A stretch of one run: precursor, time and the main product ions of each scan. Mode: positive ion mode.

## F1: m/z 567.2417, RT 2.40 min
(86.0972, 47)
(152.0708, 104)
(295.1155, 999)
(296.1189, 165)

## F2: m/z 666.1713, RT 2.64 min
(194.0238, 108)
(217.9868, 116)
(226.0655, 59)
(228.0445, 208)
(239.0752, 105)
(244.0756, 58)
(261.1223, 121)
(262.0861, 999)
(263.0896, 151)
(272.0708, 422)
(288.0647, 117)
(298.0489, 232)
(316.0603, 208)
(317.0589, 140)
(333.0540, 152)
(334.0703, 231)
(366.0506, 64)
(375.0630, 61)
(375.1897, 73)
(429.1104, 259)
(431.0885, 115)
(664.2214, 113)

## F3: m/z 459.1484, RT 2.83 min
(215.0496, 66)
(223.0577, 144)
(233.0600, 30)
(239.0531, 51)
(241.0683, 999)
(241.1028, 48)
(242.0718, 105)
(261.0262, 32)
(261.0558, 47)
(284.0088, 39)

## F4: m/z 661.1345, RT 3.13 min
(150.9519, 300)
(207.1028, 135)
(222.9923, 101)
(249.9811, 130)
(250.9666, 133)
(261.1243, 490)
(267.9902, 959)
(285.0445, 999)
(286.0002, 138)
(286.0469, 213)
(313.0408, 101)
(314.0116, 299)
(333.0535, 444)
(345.0293, 103)
(357.0305, 345)
(374.0544, 283)
(392.0655, 120)
(400.0244, 105)
(418.0346, 105)
(601.2213, 693)
(602.2169, 457)
(659.2211, 103)

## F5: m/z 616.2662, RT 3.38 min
(557.2280, 999)
(558.2321, 364)
(559.2303, 37)
(616.2673, 325)

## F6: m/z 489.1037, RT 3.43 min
(70.0660, 47)
(116.0711, 53)
(199.1124, 51)
(211.1445, 53)
(217.0497, 999)
(218.0535, 124)
(227.1069, 125)
(255.1022, 311)
(256.1053, 49)
(259.0598, 39)
(287.1262, 71)
(301.0706, 95)
(343.0824, 135)
(344.0852, 37)
(487.1800, 74)

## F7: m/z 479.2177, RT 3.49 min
(121.0655, 34)
(346.1863, 59)
(348.1584, 31)
(378.1711, 31)
(420.1806, 999)
(421.1840, 306)
(422.1856, 40)
(479.2173, 116)

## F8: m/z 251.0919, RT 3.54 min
(86.0972, 37)
(121.0289, 47)
(151.0392, 863)
(152.0424, 76)
(179.0342, 999)
(180.0376, 107)
(197.0448, 48)
(211.1444, 104)
(216.0657, 40)
(235.1078, 539)
(251.0913, 175)

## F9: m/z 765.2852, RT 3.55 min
(121.0650, 44)
(318.0951, 159)
(470.1789, 999)
(471.1818, 322)
(472.1848, 33)

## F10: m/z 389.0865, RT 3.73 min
(71.0866, 33)
(115.0755, 31)
(149.0235, 221)
(191.0706, 36)
(203.0707, 32)
(217.0508, 218)
(255.0649, 34)
(259.0601, 153)
(272.0679, 86)
(283.0600, 31)
(300.0630, 995)
(301.0703, 999)
(302.0739, 170)
(387.1587, 42)

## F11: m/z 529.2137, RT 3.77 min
(86.0971, 79)
(115.0755, 70)
(117.0551, 33)
(193.1346, 60)
(208.0580, 115)
(211.1451, 176)
(247.0364, 80)
(259.0584, 36)
(301.0695, 167)
(301.1408, 90)
(335.0918, 33)
(336.0920, 107)
(337.0875, 768)
(338.0887, 189)
(367.0418, 83)
(369.1327, 119)
(452.1670, 33)
(500.2217, 91)
(501.2186, 999)
(502.2218, 362)
(503.2187, 93)
(512.1863, 79)

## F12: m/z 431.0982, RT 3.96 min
(217.0497, 999)
(218.0532, 135)
(227.1064, 40)
(255.1016, 87)
(259.0605, 38)
(301.0709, 93)
(343.0812, 134)
(344.0850, 32)

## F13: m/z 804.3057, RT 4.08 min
(257.0633, 73)
(285.0594, 123)
(357.1150, 738)
(358.1185, 103)
(468.1626, 31)
(470.1790, 999)
(471.1823, 236)

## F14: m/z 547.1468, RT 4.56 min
(117.0548, 52)
(217.0499, 999)
(218.0533, 123)
(259.0606, 49)
(301.0710, 97)
(321.1313, 35)
(343.0812, 153)
(459.1605, 81)

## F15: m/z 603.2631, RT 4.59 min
(213.0739, 52)
(241.0682, 100)
(311.1104, 229)
(312.1134, 68)
(313.1259, 999)
(314.1296, 172)

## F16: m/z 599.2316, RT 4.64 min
(239.0526, 100)
(311.1104, 999)
(312.1135, 114)
(313.1258, 164)
(329.1580, 37)

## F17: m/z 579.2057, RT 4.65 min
(219.0269, 147)
(239.0520, 32)
(291.0842, 999)
(292.0875, 101)
(293.1364, 190)
(311.1104, 340)
(312.1116, 54)
(313.1261, 77)

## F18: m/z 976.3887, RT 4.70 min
(202.9105, 28)
(450.4352, 30)
(512.1884, 206)
(933.3761, 41)
(940.3629, 34)
(941.3585, 112)
(958.3786, 566)
(959.3709, 629)
(960.3658, 242)
(961.3616, 41)
(976.3857, 999)

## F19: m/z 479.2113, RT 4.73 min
(75.0273, 83)
(103.0219, 60)
(105.0376, 51)
(135.0809, 733)
(136.0844, 63)
(161.0962, 61)
(173.0962, 99)
(191.1070, 129)
(209.1176, 999)
(210.1209, 131)
(269.1174, 42)
(479.2078, 119)

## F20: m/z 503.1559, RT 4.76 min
(151.0393, 38)
(217.0498, 999)
(218.0531, 136)
(301.0709, 104)
(343.0814, 198)
(344.0851, 37)

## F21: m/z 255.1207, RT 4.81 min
(91.0552, 29)
(111.0446, 32)
(125.0603, 68)
(131.0860, 35)
(153.0549, 61)
(155.0680, 941)
(156.0713, 72)
(255.1203, 999)

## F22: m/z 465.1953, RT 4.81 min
(61.0117, 43)
(101.0606, 32)
(107.0497, 30)
(135.0809, 911)
(136.0844, 87)
(151.0391, 33)
(161.0959, 50)
(173.0962, 118)
(191.1070, 219)
(209.1176, 999)
(210.1211, 111)
(253.0866, 31)
(255.1010, 36)
(271.0967, 33)
(367.1542, 50)
(368.1549, 48)

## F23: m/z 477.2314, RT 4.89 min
(89.0607, 41)
(101.0427, 210)
(115.0759, 37)
(119.0532, 52)
(135.0809, 575)
(136.0844, 46)
(173.0965, 110)
(191.1072, 115)
(209.1175, 999)
(210.1212, 124)
(217.0499, 140)
(353.0657, 62)
(435.1446, 36)
(477.2312, 467)

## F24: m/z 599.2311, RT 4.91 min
(183.0630, 32)
(239.0529, 60)
(311.1104, 999)
(312.1130, 109)
(313.1238, 47)
(369.0582, 113)

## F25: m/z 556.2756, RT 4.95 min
(85.0296, 31)
(97.0292, 35)
(117.0549, 50)
(135.0809, 231)
(139.0757, 37)
(167.0705, 50)
(173.0965, 143)
(191.1069, 45)
(209.1176, 999)
(210.1211, 122)
(217.0503, 69)
(233.1174, 134)
(251.1273, 50)
(259.0601, 34)
(275.1277, 35)
(301.0715, 55)
(317.1391, 77)
(353.1600, 58)
(467.2059, 33)

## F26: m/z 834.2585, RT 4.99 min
(112.0372, 231)
(174.0529, 72)
(181.0349, 122)
(182.0420, 163)
(187.0369, 165)
(201.0535, 257)
(208.0225, 78)
(230.0553, 225)
(236.0531, 67)
(262.0691, 68)
(272.0889, 65)
(301.0664, 62)
(302.1017, 327)
(320.1108, 999)
(321.1143, 148)
(369.0583, 532)
(370.0593, 60)
(470.1786, 70)
(486.1722, 224)
(487.1750, 160)
(488.1884, 308)
(489.1895, 63)

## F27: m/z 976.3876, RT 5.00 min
(452.1679, 75)
(470.1816, 118)
(471.1800, 18)
(486.1712, 23)
(512.1930, 73)
(630.2612, 31)
(915.3828, 19)
(930.3608, 27)
(933.3772, 29)
(940.3649, 34)
(941.3657, 73)
(958.3748, 273)
(959.3658, 398)
(960.3699, 195)
(961.3574, 17)
(976.3860, 999)

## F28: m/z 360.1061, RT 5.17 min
(86.0973, 37)
(101.0605, 39)
(115.0758, 32)
(129.0552, 44)
(171.0650, 35)
(202.0867, 41)
(202.1078, 31)
(241.0497, 46)
(287.0551, 44)
(297.0397, 542)
(298.0426, 97)
(325.0346, 999)
(326.0381, 163)

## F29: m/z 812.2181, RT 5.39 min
(367.0424, 172)
(436.1368, 115)
(450.1520, 57)
(468.1629, 999)
(469.1660, 258)
(470.1761, 120)

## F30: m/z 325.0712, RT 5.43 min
(67.0189, 194)
(259.0602, 191)
(281.0810, 999)
(282.0844, 196)
(307.0604, 128)
(325.0710, 401)

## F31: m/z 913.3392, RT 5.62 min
(452.1661, 36)
(468.1631, 999)
(469.1667, 238)
(470.1779, 170)

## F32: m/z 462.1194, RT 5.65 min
(177.9562, 221)
(186.0342, 66)
(205.0525, 79)
(205.9512, 300)
(217.0500, 70)
(223.0963, 44)
(223.9620, 74)
(230.0235, 40)
(232.0398, 47)
(234.0732, 62)
(248.0341, 105)
(248.9690, 94)
(259.0598, 45)
(276.0292, 999)
(277.0356, 281)
(294.0389, 50)
(346.1071, 78)
(348.0506, 43)
(353.0654, 98)
(371.0752, 63)
(396.1444, 75)
(428.1700, 82)

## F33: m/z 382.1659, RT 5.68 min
(73.0658, 32)
(101.0603, 37)
(115.0758, 194)
(117.0553, 31)
(121.0651, 40)
(145.0499, 39)
(335.0551, 83)
(363.0500, 999)
(364.0533, 275)
(365.0579, 46)

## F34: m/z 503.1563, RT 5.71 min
(73.0658, 32)
(101.0605, 43)
(125.0603, 54)
(151.0392, 999)
(152.0428, 79)
(217.0501, 73)
(219.0299, 36)
(235.0603, 48)
(297.0759, 107)
(325.0710, 46)
(326.0607, 35)
(343.0810, 45)
(345.0606, 122)
(395.0759, 94)

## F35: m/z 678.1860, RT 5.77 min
(84.0816, 40)
(102.0378, 88)
(118.0326, 74)
(130.0500, 66)
(144.0479, 53)
(146.0271, 61)
(148.0429, 999)
(149.0460, 59)
(151.0391, 741)
(152.0423, 49)
(190.0537, 268)
(203.0705, 165)
(231.0652, 254)
(259.0596, 39)
(277.0707, 284)
(278.0738, 41)
(334.0735, 45)
(357.0958, 81)
(383.1120, 59)

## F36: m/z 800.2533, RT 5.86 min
(246.0740, 49)
(304.1151, 33)
(353.0630, 226)
(354.0667, 38)
(452.1694, 112)
(453.1688, 31)
(454.1825, 33)
(468.1624, 270)
(469.1647, 147)
(470.1784, 999)
(471.1823, 225)
(472.1948, 168)

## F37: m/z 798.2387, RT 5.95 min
(394.1237, 36)
(436.1365, 195)
(437.1385, 49)
(450.1505, 56)
(468.1631, 999)
(469.1664, 243)
(470.1751, 66)

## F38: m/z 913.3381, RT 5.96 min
(436.1364, 175)
(437.1392, 35)
(450.1506, 39)
(468.1628, 999)
(469.1660, 260)
(470.1756, 59)

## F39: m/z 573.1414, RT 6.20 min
(147.0444, 125)
(151.0392, 111)
(231.0653, 999)
(232.0686, 139)
(319.1535, 33)

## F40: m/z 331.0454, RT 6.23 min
(73.0658, 41)
(101.0604, 31)
(115.0758, 61)
(243.9917, 88)
(252.0145, 33)
(259.0597, 39)
(286.0026, 309)
(287.0069, 43)
(287.0550, 207)
(288.0588, 37)
(313.0344, 999)
(313.9977, 89)
(314.0379, 190)

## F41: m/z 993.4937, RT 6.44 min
(154.0474, 369)
(164.0314, 49)
(187.0375, 45)
(201.0526, 204)
(230.0543, 52)
(284.0894, 213)
(335.2363, 153)
(344.1110, 190)
(362.1203, 750)
(363.1237, 122)
(410.2692, 53)
(428.2780, 43)
(470.1776, 167)
(472.1953, 46)
(486.1699, 114)
(486.2828, 999)
(487.2853, 270)
(502.2448, 56)
(528.2220, 176)
(529.2171, 120)
(530.1974, 462)
(531.2023, 104)

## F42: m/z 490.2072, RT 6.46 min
(115.0758, 613)
(135.0805, 590)
(139.0753, 514)
(167.0702, 620)
(173.0967, 609)
(185.1329, 942)
(211.1119, 825)
(213.1273, 741)
(227.1071, 579)
(239.1060, 966)
(253.1221, 999)
(254.0637, 505)
(255.1016, 866)
(281.1176, 956)
(332.1279, 551)
(334.1447, 859)
(350.1380, 519)
(352.1557, 666)
(362.1361, 554)
(380.1483, 905)
(418.0919, 564)
(488.2906, 523)

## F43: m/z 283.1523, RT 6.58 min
(73.0659, 82)
(81.0707, 72)
(101.0606, 86)
(105.0706, 95)
(107.0859, 65)
(111.0445, 60)
(115.0757, 132)
(121.1015, 105)
(123.0446, 59)
(125.0238, 122)
(130.0656, 109)
(135.0810, 76)
(135.1169, 61)
(139.0762, 58)
(149.0963, 89)
(158.9765, 59)
(161.0604, 60)
(167.0704, 68)
(211.1110, 93)
(213.0240, 126)
(216.0367, 98)
(283.1516, 999)

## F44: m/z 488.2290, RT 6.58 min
(103.0396, 539)
(131.0860, 795)
(135.0810, 551)
(151.0394, 765)
(173.0963, 689)
(185.1329, 613)
(201.0913, 511)
(211.1120, 633)
(233.1163, 612)
(239.1071, 620)
(255.1017, 531)
(266.0634, 654)
(308.1294, 953)
(318.1490, 539)
(325.1442, 500)
(329.0663, 999)
(334.1443, 597)
(336.1595, 832)
(350.1397, 652)
(364.1552, 455)
(380.1493, 791)
(486.2809, 670)

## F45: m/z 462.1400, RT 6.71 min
(125.0602, 113)
(151.0392, 999)
(152.0426, 82)
(233.0446, 47)
(249.0757, 56)
(311.0915, 170)
(312.0950, 36)
(335.2372, 42)
(339.0865, 122)
(357.0967, 165)
(358.0999, 33)

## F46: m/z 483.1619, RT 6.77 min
(61.0117, 65)
(89.0429, 41)
(135.0809, 516)
(136.0842, 39)
(161.0960, 44)
(167.0259, 73)
(173.0964, 114)
(183.0571, 50)
(185.0369, 33)
(191.1072, 89)
(227.0835, 999)
(228.0868, 127)
(229.0804, 240)
(313.0710, 31)
(317.2270, 46)
(335.2372, 122)
(336.2415, 40)
(353.2475, 33)
(410.2689, 93)
(411.2724, 37)
(428.2787, 64)

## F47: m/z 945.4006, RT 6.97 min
(267.1341, 80)
(323.1130, 83)
(408.1775, 95)
(414.1894, 62)
(436.1732, 999)
(437.1763, 282)
(452.1674, 48)
(454.1844, 224)
(472.1948, 578)
(473.1978, 133)
(496.1943, 500)
(497.1971, 147)
(498.1699, 49)

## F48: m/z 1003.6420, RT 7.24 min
(76.0403, 88)
(158.0813, 127)
(227.1432, 112)
(317.2267, 131)
(319.2421, 156)
(335.2370, 894)
(336.2406, 286)
(337.2525, 447)
(338.2561, 133)
(410.2691, 654)
(411.2719, 223)
(412.2844, 999)
(413.2878, 328)
(428.2799, 230)
(430.2951, 145)
(486.2807, 108)
(500.3373, 89)
(502.3163, 287)
(503.3199, 93)
(518.3473, 168)
(519.3517, 107)
(540.2207, 643)

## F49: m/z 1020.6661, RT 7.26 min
(158.0813, 69)
(319.2429, 109)
(328.1917, 82)
(335.2370, 777)
(336.2402, 229)
(337.2526, 318)
(410.2691, 881)
(411.2730, 292)
(412.2845, 999)
(413.2873, 288)
(428.2792, 320)
(429.2828, 125)
(430.2946, 275)
(436.1726, 96)
(486.2809, 122)
(500.3393, 106)
(502.3166, 651)
(503.3185, 239)
(518.3474, 288)
(519.3515, 180)
(556.1937, 67)
(558.3394, 105)

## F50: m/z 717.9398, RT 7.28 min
(158.0813, 43)
(209.1330, 36)
(227.1433, 46)
(319.2420, 109)
(320.2457, 36)
(335.2365, 37)
(337.2524, 288)
(338.2559, 93)
(412.2845, 671)
(413.2880, 215)
(414.2901, 40)
(430.2949, 116)
(431.2996, 36)
(502.2476, 889)
(503.2506, 316)
(504.2627, 999)
(505.2663, 302)
(506.2704, 54)
(522.2776, 41)

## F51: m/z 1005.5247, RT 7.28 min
(76.0403, 65)
(158.0812, 100)
(227.1434, 90)
(317.2267, 72)
(319.2421, 138)
(335.2370, 557)
(336.2403, 225)
(337.2523, 383)
(338.2557, 148)
(410.2690, 377)
(411.2723, 186)
(412.2842, 809)
(413.2877, 363)
(414.2911, 72)
(428.2793, 99)
(430.2946, 107)
(486.2794, 74)
(502.3161, 159)
(503.3197, 98)
(540.2205, 999)
(541.2235, 343)
(542.2321, 79)

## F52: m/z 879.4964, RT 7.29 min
(76.0403, 112)
(185.1329, 364)
(196.0608, 185)
(211.1117, 108)
(213.1277, 280)
(227.1432, 121)
(239.1064, 138)
(241.1217, 130)
(245.1540, 181)
(263.1066, 115)
(318.1488, 337)
(319.2419, 255)
(335.2373, 116)
(336.1601, 287)
(337.2529, 574)
(346.1439, 131)
(354.1697, 147)
(364.1543, 203)
(382.1657, 123)
(412.2846, 999)
(413.2888, 276)
(430.2947, 107)

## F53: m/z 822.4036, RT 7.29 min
(295.0967, 999)
(296.1000, 209)
(313.1072, 319)
(314.1109, 81)
(319.2408, 37)
(335.2383, 34)
(337.2525, 92)
(339.0865, 610)
(340.0897, 141)
(355.0449, 50)
(412.2845, 166)
(413.2888, 59)
(488.2976, 85)
(489.3042, 34)

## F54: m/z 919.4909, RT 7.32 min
(218.0426, 162)
(335.1255, 365)
(336.1283, 84)
(337.2527, 33)
(412.2849, 62)
(454.1836, 999)
(455.1869, 265)
(456.1916, 46)
(470.1768, 38)
(472.1947, 112)
(486.2829, 175)
(487.2866, 83)
(488.2977, 233)
(489.3010, 68)

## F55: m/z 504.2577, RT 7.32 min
(131.1185, 54)
(151.0392, 999)
(185.1330, 41)
(196.0607, 100)
(198.0767, 45)
(336.1606, 34)
(502.2490, 114)
(504.2638, 494)

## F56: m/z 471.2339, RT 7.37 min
(151.0244, 13)
(164.0315, 8)
(170.0452, 8)
(182.0426, 25)
(226.0326, 16)
(236.0532, 15)
(241.1206, 18)
(255.0992, 13)
(269.1514, 58)
(270.1545, 9)
(306.1505, 10)
(313.1423, 11)
(334.1441, 21)
(340.2628, 8)
(362.1393, 11)
(366.1712, 10)
(370.1625, 21)
(394.1651, 10)
(415.2945, 16)
(454.1839, 34)
(455.1815, 8)
(471.2355, 999)

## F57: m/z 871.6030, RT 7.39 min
(76.0403, 64)
(158.0813, 45)
(209.1332, 35)
(227.1425, 78)
(319.2420, 146)
(335.2375, 192)
(336.2405, 78)
(337.2526, 467)
(338.2575, 77)
(354.2812, 93)
(370.2753, 77)
(410.2679, 40)
(412.2849, 999)
(413.2885, 253)
(414.2892, 46)
(428.2802, 64)
(429.2819, 37)
(430.2953, 193)
(431.2976, 44)
(471.2368, 73)
(486.2792, 42)
(488.2953, 53)

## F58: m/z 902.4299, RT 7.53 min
(218.0425, 113)
(236.0529, 47)
(267.1356, 176)
(268.1390, 34)
(335.1250, 54)
(406.1626, 32)
(436.1732, 202)
(437.1752, 42)
(454.1836, 999)
(455.1868, 241)
(470.1772, 31)
(471.2355, 195)
(472.1844, 59)

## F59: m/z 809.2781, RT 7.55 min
(377.0630, 154)
(378.0660, 35)
(454.1827, 50)
(471.2354, 999)
(472.2403, 274)
(473.2462, 31)

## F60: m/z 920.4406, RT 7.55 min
(236.0529, 676)
(237.0561, 64)
(241.1201, 33)
(454.1837, 109)
(455.1891, 34)
(470.1778, 36)
(471.2358, 145)
(472.1934, 999)
(473.1973, 239)

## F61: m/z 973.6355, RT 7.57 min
(76.0403, 58)
(158.0812, 62)
(209.1330, 46)
(213.1641, 32)
(227.1432, 66)
(236.0531, 33)
(319.2422, 160)
(320.2467, 39)
(335.2372, 35)
(337.2526, 424)
(338.2558, 115)
(412.2845, 999)
(413.2883, 311)
(428.2776, 38)
(430.2956, 133)
(431.2992, 39)
(436.1718, 56)
(454.1839, 89)
(526.2426, 124)
(542.2318, 34)

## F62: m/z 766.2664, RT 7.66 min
(272.0809, 999)
(273.0843, 163)
(436.1719, 39)
(454.1837, 888)
(455.1871, 231)

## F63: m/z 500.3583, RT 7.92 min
(59.0502, 139)
(117.0915, 59)
(185.1327, 68)
(213.1277, 77)
(217.0497, 216)
(227.1434, 51)
(239.1067, 62)
(319.2420, 151)
(335.2374, 71)
(336.1597, 59)
(337.2527, 381)
(338.2561, 110)
(353.2472, 52)
(427.2843, 59)
(429.2998, 999)
(430.3033, 309)
(443.1874, 56)
(445.2948, 225)
(446.2981, 188)
(447.3082, 235)
(448.3120, 72)
(464.2831, 86)

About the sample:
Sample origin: Fusarium fujikuroi
Mass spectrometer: Q Exactive
Study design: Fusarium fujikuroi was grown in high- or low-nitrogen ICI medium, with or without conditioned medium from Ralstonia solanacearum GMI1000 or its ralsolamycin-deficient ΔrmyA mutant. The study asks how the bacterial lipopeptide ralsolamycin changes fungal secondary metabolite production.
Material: culture extract
Medium: low-nitrogen ICI medium (6 mM NH4NO3)
Treatment: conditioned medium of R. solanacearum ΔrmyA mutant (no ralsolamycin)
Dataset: Fusarium
